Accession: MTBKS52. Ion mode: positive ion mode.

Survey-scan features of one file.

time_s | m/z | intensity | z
792 | 223.984 | 2.0e1 | -
792 | 165.990 | 1.7e1 | -
793 | 435.230 | 1.2e1 | -
793 | 128.954 | 1.0e1 | -
794 | 113.020 | 2.9e1 | -
794 | 337.259 | 5.3e1 | -
794 | 143.964 | 4.1e1 | -
794 | 417.215 | 2.1e1 | -
795 | 241.877 | 2.0e1 | -
795 | 156.993 | 1.1e1 | -
796 | 839.426 | 2.2e1 | -
796 | 154.966 | 1.9e1 | -
797 | 165.982 | 1.7e1 | -
797 | 140.996 | 3.7e1 | -
797 | 145.956 | 2.8e1 | -
797 | 101.511 | 1.0e1 | -
798 | 113.968 | 2.7e1 | -
798 | 241.883 | 1.5e1 | -
799 | 100.017 | 1.5e1 | -
799 | 284.898 | 1.4e1 | -
800 | 243.881 | 3.0e1 | -
800 | 137.966 | 1.5e1 | -
800 | 435.235 | 1.4e1 | -
800 | 143.965 | 6.4e1 | -
800 | 158.003 | 1.4e1 | -
801 | 840.443 | 1.0e1 | -
801 | 141.961 | 2.8e1 | -
801 | 130.973 | 1.0e1 | -
802 | 353.258 | 5.9e1 | -
802 | 353.250 | 4.2e1 | -
802 | 101.014 | 1.0e1 | -
803 | 142.995 | 1.9e1 | -
803 | 158.968 | 2.9e1 | 1
803 | 313.889 | 1.0e1 | -
804 | 142.990 | 2.0e1 | -
804 | 101.078 | 1.9e1 | -
805 | 143.962 | 6.1e1 | -
805 | 184.985 | 5.3e1 | -
805 | 156.985 | 1.3e1 | -
805 | 178.996 | 9.1e0 | -
806 | 154.972 | 1.7e1 | -
808 | 223.983 | 2.3e1 | -
808 | 158.006 | 1.3e1 | -
808 | 245.876 | 1.9e1 | -
809 | 337.260 | 5.7e1 | -
809 | 182.961 | 3.1e1 | -
809 | 158.960 | 2.4e1 | -
809 | 111.127 | 1.2e1 | -
809 | 536.140 | 1.0e1 | -
809 | 115.969 | 3.0e1 | -
810 | 141.986 | 3.7e1 | -
810 | 165.992 | 1.8e1 | -
810 | 457.191 | 1.0e1 | -
811 | 491.254 | 5.0e1 | -
812 | 290.606 | 2.6e1 | -
812 | 271.088 | 2.6e1 | -
812 | 101.074 | 2.0e1 | -
812 | 641.070 | 1.1e1 | -
813 | 302.966 | 4.3e1 | -
813 | 448.243 | 3.1e1 | -
813 | 111.974 | 1.0e1 | -
814 | 290.601 | 3.1e1 | -
814 | 291.099 | 1.2e1 | -
815 | 536.156 | 1.7e1 | -
815 | 117.963 | 1.3e1 | -
816 | 270.087 | 4.1e1 | -
816 | 541.163 | 3.3e1 | -
816 | 537.157 | 2.6e1 | -
816 | 291.596 | 1.2e1 | -
816 | 182.964 | 3.7e1 | -
816 | 142.996 | 1.6e1 | -
817 | 484.240 | 1.7e1 | -
817 | 114.016 | 1.0e1 | -
817 | 466.245 | 2.5e1 | -
820 | 145.951 | 2.3e1 | -
820 | 117.967 | 1.5e1 | -
820 | 113.969 | 2.3e1 | -
820 | 145.956 | 2.2e1 | -
821 | 223.988 | 2.1e1 | -
821 | 284.898 | 1.3e1 | -
821 | 110.021 | 2.4e1 | -
821 | 100.016 | 1.6e1 | -
822 | 313.897 | 1.3e1 | -
823 | 182.964 | 3.1e1 | -
824 | 141.955 | 1.9e1 | -
824 | 245.878 | 1.6e1 | -
824 | 447.225 | 1.5e1 | -
824 | 186.978 | 3.5e1 | -
824 | 101.019 | 1.1e1 | -
825 | 111.525 | 5.8e1 | -
825 | 115.971 | 3.5e1 | -
825 | 141.984 | 5.0e1 | -
826 | 156.985 | 1.5e1 | -
826 | 158.961 | 1.6e1 | -
826 | 125.973 | 1.1e1 | -
828 | 143.966 | 5.6e1 | -
828 | 140.996 | 4.5e1 | -
828 | 100.019 | 1.7e1 | -
828 | 525.338 | 2.5e1 | -
828 | 113.022 | 2.5e1 | -
829 | 243.879 | 3.9e1 | -
829 | 182.960 | 3.2e1 | -
829 | 113.968 | 1.9e1 | -
830 | 117.969 | 1.2e1 | -
830 | 100.965 | 1.0e1 | -
830 | 145.961 | 2.4e1 | -
830 | 100.017 | 1.6e1 | -
831 | 141.987 | 4.0e1 | -
831 | 137.969 | 1.5e1 | -
832 | 112.521 | 3.3e1 | -
832 | 158.968 | 2.8e1 | -
832 | 114.020 | 1.2e1 | -
833 | 115.968 | 2.5e1 | -
833 | 385.264 | 1.1e1 | -
834 | 110.024 | 2.2e1 | -
834 | 224.980 | 9.1e0 | -
835 | 258.901 | 1.0e1 | -
836 | 417.221 | 2.1e1 | -
837 | 113.969 | 1.7e1 | -
837 | 101.078 | 2.5e1 | -
837 | 142.991 | 2.4e1 | -
838 | 156.994 | 1.4e1 | -
839 | 112.521 | 3.7e1 | 1
839 | 145.960 | 2.4e1 | -
841 | 140.999 | 4.5e1 | -
842 | 117.963 | 2.4e1 | -
842 | 243.879 | 4.1e1 | -
843 | 143.963 | 5.8e1 | -
843 | 223.984 | 2.5e1 | -
843 | 241.882 | 2.1e1 | -
843 | 552.519 | 1.0e1 | -
844 | 337.262 | 2.9e1 | -
844 | 145.954 | 2.3e1 | -
846 | 223.981 | 2.7e1 | -
846 | 125.976 | 9.1e0 | -
846 | 137.965 | 1.4e1 | -
847 | 142.994 | 2.8e1 | -
847 | 352.309 | 2.3e1 | -
849 | 140.996 | 3.8e1 | -
849 | 337.133 | 3.3e1 | -
849 | 158.967 | 1.4e1 | -
849 | 140.959 | 1.0e1 | -
850 | 182.962 | 3.8e1 | -
850 | 144.984 | 1.6e1 | -
851 | 578.521 | 1.5e1 | -
851 | 594.542 | 1.7e1 | -
852 | 243.883 | 4.3e1 | -
852 | 245.874 | 1.9e1 | -
852 | 101.513 | 1.4e1 | -
852 | 117.966 | 1.3e1 | -
852 | 335.243 | 4.6e1 | -
852 | 867.252 | 1.2e1 | -
852 | 610.589 | 1.0e1 | -
853 | 271.077 | 3.7e1 | -
853 | 693.407 | 3.2e1 | -
853 | 767.332 | 2.1e1 | -
853 | 273.078 | 1.7e1 | -
853 | 627.311 | 1.0e1 | -
853 | 632.574 | 9.1e0 | -
853 | 712.421 | 6.2e1 | -
853 | 384.678 | 4.3e1 | -
853 | 740.369 | 1.9e1 | -
853 | 241.877 | 1.9e1 | -
853 | 694.420 | 1.3e1 | -
853 | 113.969 | 1.2e1 | -
853 | 386.167 | 1.1e1 | -
854 | 385.671 | 1.7e1 | -
854 | 156.994 | 1.3e1 | -
854 | 609.317 | 1.2e1 | -
854 | 145.959 | 3.1e1 | -
854 | 165.991 | 2.2e1 | -
854 | 154.969 | 1.2e1 | -
854 | 101.509 | 1.0e1 | -
854 | 608.576 | 9.9e0 | -
855 | 100.017 | 2.0e1 | -
855 | 767.319 | 1.5e1 | -
855 | 806.338 | 1.2e1 | -
855 | 730.428 | 1.1e1 | -
855 | 144.988 | 1.1e1 | -
856 | 712.411 | 5.4e1 | -
856 | 618.554 | 1.4e1 | -
856 | 352.298 | 9.1e0 | -
856 | 271.187 | 2.3e1 | -
856 | 245.871 | 2.1e1 | -
856 | 562.493 | 1.1e1 | -
856 | 580.547 | 9.5e0 | -
857 | 182.968 | 3.7e1 | -
857 | 433.227 | 3.6e1 | -
857 | 355.273 | 3.2e1 | -
857 | 263.229 | 5.3e1 | -
857 | 385.176 | 5.2e1 | -
857 | 599.373 | 3.9e1 | 1
857 | 337.262 | 3.5e1 | -
857 | 244.883 | 1.4e1 | -
857 | 592.559 | 1.2e1 | -
858 | 633.370 | 5.7e1 | 1
858 | 616.366 | 3.6e1 | -
858 | 672.373 | 1.6e1 | -
858 | 538.498 | 1.2e1 | -
858 | 494.447 | 9.1e0 | -
858 | 114.020 | 1.1e1 | -
859 | 144.988 | 1.7e1 | -
859 | 809.299 | 1.3e1 | -
859 | 286.897 | 1.9e1 | -
859 | 538.486 | 1.0e1 | -
860 | 243.882 | 4.4e1 | -
860 | 100.017 | 2.0e1 | -
860 | 142.994 | 1.9e1 | -
860 | 165.988 | 1.5e1 | -
860 | 593.555 | 1.0e1 | -
861 | 620.579 | 1.4e1 | -
861 | 417.215 | 1.3e1 | -
861 | 504.426 | 1.1e1 | -
861 | 568.545 | 1.0e1 | -
861 | 241.880 | 1.6e1 | -
861 | 154.967 | 1.1e1 | -
862 | 648.594 | 1.3e1 | -
863 | 284.906 | 1.9e1 | -
863 | 562.502 | 1.3e1 | -
863 | 113.970 | 1.0e1 | -
863 | 524.493 | 1.0e1 | -
863 | 508.457 | 9.4e0 | -
865 | 101.074 | 2.2e1 | -
865 | 468.423 | 1.3e1 | -
865 | 153.964 | 1.1e1 | -
865 | 140.994 | 4.4e1 | -
865 | 110.022 | 2.1e1 | -
865 | 156.993 | 1.2e1 | -
865 | 536.478 | 1.1e1 | -
865 | 633.572 | 9.1e0 | -
866 | 271.594 | 1.5e1 | -
866 | 101.514 | 1.4e1 | -
866 | 632.572 | 1.2e1 | -
866 | 142.991 | 1.5e1 | -
866 | 144.982 | 1.5e1 | -
866 | 610.575 | 1.4e1 | -
867 | 284.897 | 2.2e1 | -
867 | 137.966 | 1.1e1 | -
867 | 158.966 | 1.5e1 | -
867 | 753.402 | 1.4e1 | -
867 | 518.439 | 1.2e1 | -
868 | 245.874 | 2.3e1 | -
868 | 101.015 | 1.4e1 | -
869 | 101.078 | 2.0e1 | -
869 | 676.624 | 1.0e1 | -
869 | 642.053 | 9.1e0 | -
869 | 145.958 | 2.0e1 | -
869 | 291.601 | 1.9e1 | -
869 | 433.208 | 1.9e1 | -
869 | 608.552 | 1.2e1 | -
870 | 223.984 | 3.0e1 | -
870 | 290.601 | 4.3e1 | -
870 | 502.187 | 2.4e1 | 2
870 | 284.903 | 2.3e1 | -
871 | 143.966 | 5.6e1 | -
871 | 467.246 | 4.1e1 | -
871 | 947.427 | 2.1e1 | -
871 | 641.062 | 1.6e1 | -
871 | 501.306 | 1.2e1 | -
871 | 158.962 | 9.4e0 | -
871 | 537.162 | 4.7e1 | 1
871 | 590.525 | 1.8e1 | -
872 | 965.459 | 6.7e1 | 1
872 | 182.963 | 3.5e1 | -
872 | 536.155 | 3.1e1 | -
872 | 1022.369 | 1.9e1 | -
872 | 562.486 | 1.6e1 | -
872 | 492.431 | 1.2e1 | -
872 | 948.437 | 1.1e1 | -
873 | 290.595 | 4.4e1 | -
873 | 763.414 | 2.9e1 | -
873 | 482.441 | 1.5e1 | -
873 | 550.481 | 1.4e1 | -
873 | 650.619 | 1.2e1 | -
873 | 541.474 | 1.2e1 | -
873 | 186.978 | 3.6e1 | -
873 | 291.102 | 2.1e1 | -
873 | 142.997 | 1.9e1 | -
873 | 607.133 | 1.9e1 | -
873 | 616.526 | 1.7e1 | -
873 | 594.553 | 1.6e1 | -
873 | 636.598 | 1.4e1 | -
874 | 639.073 | 3.8e1 | -
874 | 564.509 | 1.8e1 | -
874 | 550.491 | 1.6e1 | -
874 | 578.155 | 2.9e1 | -
874 | 502.191 | 2.1e1 | -
875 | 641.071 | 2.5e1 | -
875 | 608.573 | 1.4e1 | -
875 | 643.071 | 1.1e1 | -
875 | 527.203 | 2.0e1 | -
875 | 291.110 | 1.6e1 | -
876 | 271.088 | 5.8e1 | -
876 | 290.600 | 4.6e1 | -
876 | 145.958 | 2.7e1 | -
876 | 618.550 | 1.5e1 | -
876 | 117.965 | 1.1e1 | -
876 | 543.164 | 2.4e1 | -
876 | 606.568 | 1.9e1 | -
876 | 809.308 | 1.5e1 | 1
876 | 554.536 | 1.2e1 | -
877 | 480.434 | 2.0e1 | -
877 | 604.532 | 1.8e1 | -
877 | 592.533 | 1.6e1 | -
877 | 318.557 | 1.1e1 | -
877 | 115.968 | 2.3e1 | -
877 | 482.439 | 1.7e1 | -
877 | 433.206 | 1.4e1 | -
877 | 470.443 | 1.2e1 | -
877 | 456.432 | 1.1e1 | -
878 | 510.458 | 1.5e1 | -
878 | 687.058 | 1.5e1 | -
878 | 538.509 | 1.5e1 | -
878 | 516.424 | 1.1e1 | -
878 | 114.018 | 1.0e1 | -
878 | 620.574 | 2.2e1 | -
878 | 484.453 | 1.1e1 | -
879 | 223.983 | 3.1e1 | -
879 | 536.161 | 2.0e1 | 3
879 | 518.432 | 1.4e1 | -
879 | 520.454 | 2.6e1 | -
879 | 494.447 | 1.8e1 | -
879 | 606.548 | 1.7e1 | -
879 | 596.573 | 1.3e1 | -
879 | 709.070 | 1.1e1 | -
880 | 659.245 | 2.2e1 | -
880 | 568.551 | 1.3e1 | -
880 | 540.494 | 1.6e1 | -
880 | 809.296 | 1.1e1 | -
881 | 243.877 | 4.8e1 | 1
881 | 731.373 | 4.5e1 | -
881 | 495.450 | 1.1e1 | -
881 | 312.253 | 2.3e1 | -
881 | 117.964 | 1.1e1 | -
882 | 621.577 | 1.2e1 | -
882 | 182.964 | 3.5e1 | -
882 | 101.078 | 2.8e1 | -
882 | 142.992 | 2.0e1 | -
882 | 271.588 | 1.0e1 | -
882 | 811.294 | 9.1e0 | -
883 | 144.988 | 1.9e1 | -
883 | 101.510 | 1.2e1 | -
883 | 639.110 | 1.5e1 | -
883 | 619.548 | 1.1e1 | -
883 | 602.511 | 1.0e1 | -
883 | 149.028 | 9.9e0 | -
884 | 568.541 | 2.1e1 | -
884 | 537.478 | 1.1e1 | -
884 | 616.546 | 1.4e1 | -
884 | 286.907 | 1.0e1 | -
885 | 563.502 | 1.0e1 | -
885 | 480.428 | 2.6e1 | -
885 | 101.014 | 1.3e1 | -
886 | 186.982 | 4.8e1 | -
886 | 534.460 | 1.9e1 | -
886 | 448.236 | 3.7e1 | -
886 | 566.527 | 2.3e1 | -
886 | 165.991 | 1.9e1 | -
886 | 508.239 | 1.8e1 | -
887 | 592.535 | 2.1e1 | -
887 | 553.509 | 1.3e1 | -
888 | 558.454 | 1.6e1 | -
888 | 112.523 | 3.6e1 | -
888 | 496.464 | 2.5e1 | -
888 | 652.627 | 1.1e1 | -
888 | 511.477 | 1.1e1 | -
889 | 552.522 | 2.4e1 | -
889 | 580.552 | 2.3e1 | -
889 | 594.563 | 2.2e1 | -
889 | 540.506 | 2.2e1 | -
889 | 609.568 | 1.8e1 | -
889 | 593.552 | 1.7e1 | -
889 | 537.497 | 1.2e1 | -
889 | 579.543 | 1.1e1 | -
889 | 547.475 | 1.1e1 | -
889 | 534.470 | 2.5e1 | -
889 | 608.569 | 2.3e1 | -
889 | 512.479 | 1.7e1 | -
889 | 113.971 | 1.2e1 | -
890 | 522.469 | 3.1e1 | -
890 | 302.969 | 2.7e1 | -
890 | 575.497 | 1.1e1 | -
891 | 522.476 | 3.7e1 | -
891 | 536.481 | 2.8e1 | -
891 | 449.233 | 2.3e1 | -
891 | 618.551 | 1.9e1 | -
891 | 521.466 | 1.7e1 | -
891 | 600.518 | 1.5e1 | -
891 | 467.256 | 3.9e1 | -
891 | 620.575 | 3.0e1 | -
891 | 526.491 | 2.0e1 | -
891 | 101.017 | 1.6e1 | -
891 | 660.590 | 1.5e1 | -
891 | 649.606 | 1.2e1 | -
892 | 482.439 | 2.7e1 | -
892 | 542.164 | 1.9e1 | -
892 | 659.567 | 1.1e1 | -
892 | 527.511 | 9.1e0 | -
892 | 282.273 | 5.3e1 | -
892 | 550.506 | 3.2e1 | -
